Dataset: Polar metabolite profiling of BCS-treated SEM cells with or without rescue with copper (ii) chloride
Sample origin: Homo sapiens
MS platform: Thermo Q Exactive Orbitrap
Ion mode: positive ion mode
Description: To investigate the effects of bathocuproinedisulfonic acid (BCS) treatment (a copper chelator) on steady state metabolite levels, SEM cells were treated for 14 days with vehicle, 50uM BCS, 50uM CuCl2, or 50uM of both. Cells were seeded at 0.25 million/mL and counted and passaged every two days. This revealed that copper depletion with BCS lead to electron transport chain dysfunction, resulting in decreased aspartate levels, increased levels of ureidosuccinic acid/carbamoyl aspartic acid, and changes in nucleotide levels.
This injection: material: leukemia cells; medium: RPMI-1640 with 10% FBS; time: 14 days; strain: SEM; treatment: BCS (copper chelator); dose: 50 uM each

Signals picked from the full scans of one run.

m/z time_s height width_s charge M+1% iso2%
270.115 372 1.0e5 59 - - -
117.070 372 8.7e4 26 - - -
116.107 372 8.3e4 10 - - -
113.023 372 8.1e4 15 - - -
136.062 372 7.8e4 35 - - -
181.122 372 7.4e4 47 - - -
419.112 372 6.7e4 9 - - -
496.938 374 1.9e5 46 - - -
852.881 374 1.6e5 34 - - -
418.948 374 1.5e5 19 - - -
194.085 374 1.5e5 37 - - -
107.070 374 8.3e4 58 - - -
215.051 374 8.0e4 16 - - -
244.053 374 8.0e4 44 - - -
185.117 374 7.8e4 50 - - -
314.146 374 7.7e4 16 - - -
516.037 375 3.0e5 26 1 28 -
239.066 375 2.8e5 60 - - -
233.113 375 1.6e5 22 - - -
304.102 375 1.1e5 26 - - -
632.041 375 8.7e4 46 - - -
332.097 375 7.3e4 15 - - -
193.134 377 1.3e5 66 - - -
334.112 377 9.2e4 21 - - -
295.210 377 8.0e4 19 - - -
260.113 378 2.3e5 35 - - -
138.076 378 1.3e5 28 - - -
253.155 378 9.7e4 66 - - -
217.107 378 9.1e4 63 - - -
172.170 378 8.7e4 55 - - -
172.072 378 7.4e4 9 - - -
226.159 378 7.1e4 24 - - -
630.045 380 5.5e5 52 - - -
134.118 380 2.5e5 28 - - -
421.321 380 6.6e4 15 - - -
191.103 381 8.0e5 6 - - -
173.092 381 6.5e5 6 - - -
836.906 381 4.8e5 38 - - -
185.128 381 4.2e5 93 - - -
450.932 381 3.8e5 6 - - -
130.159 381 3.4e5 21 - - -
447.972 381 3.2e5 10 - - -
156.066 381 2.6e5 21 - - -
113.071 381 2.0e5 6 - - -
101.071 381 1.9e5 15 - - -
212.091 381 1.4e5 34 - - -
838.904 381 1.3e5 32 - - -
277.102 381 1.0e5 19 - - -
477.367 381 1.0e5 43 - - -
228.123 381 8.5e4 31 - - -
198.113 381 7.6e4 43 - - -
160.060 381 7.4e4 28 - - -
146.118 381 7.4e4 37 - - -
166.071 381 6.5e4 37 - - -
230.139 381 6.5e4 24 - - -
170.081 381 6.4e4 13 - - -
147.076 382 2.5e5 27 - - -
229.199 382 1.8e5 73 - - -
138.054 382 1.7e5 31 - - -
234.149 382 9.9e4 60 - - -
280.162 382 9.3e4 44 - - -
123.040 382 8.0e4 53 - - -
165.066 382 6.5e4 13 - - -
159.113 382 6.4e4 19 - - -
370.118 384 1.3e5 16 - - -
513.085 384 1.1e5 35 - - -
356.167 384 9.2e4 35 - - -
503.230 384 8.8e4 22 - - -
230.175 384 7.4e4 13 - - -
412.388 384 7.2e4 46 - - -
398.113 384 7.2e4 19 - - -
274.274 384 7.0e4 25 - - -
441.003 384 6.9e4 33 - - -
187.054 385 1.4e5 49 - - -
157.079 385 1.2e5 18 - - -
185.165 385 1.0e5 22 - - -
245.194 385 7.3e4 33 - - -
138.044 385 7.1e4 7 - - -
157.064 385 6.9e4 12 - - -
228.098 385 6.6e4 12 - - -
104.053 387 5.8e5 21 - - -
137.045 387 4.2e5 24 - - -
157.071 387 2.2e5 22 - - -
155.075 387 2.2e5 21 - - -
837.909 387 1.7e5 28 - - -
107.065 387 1.7e5 19 - - -
192.138 387 1.2e5 54 - - -
286.248 387 1.1e5 59 - - -
145.986 387 8.8e4 41 - - -
140.044 388 4.7e5 21 - - -
146.060 388 3.3e5 19 - - -
132.081 388 1.2e5 19 - - -
125.096 388 8.2e4 34 - - -
123.055 390 2.5e5 24 - - -
144.081 390 1.9e5 21 - - -
631.048 390 1.6e5 44 - - -
440.942 390 1.6e5 46 - - -
370.167 390 1.1e5 40 - - -
189.087 391 6.1e5 21 - - -
444.378 391 5.2e5 134 1 27 -
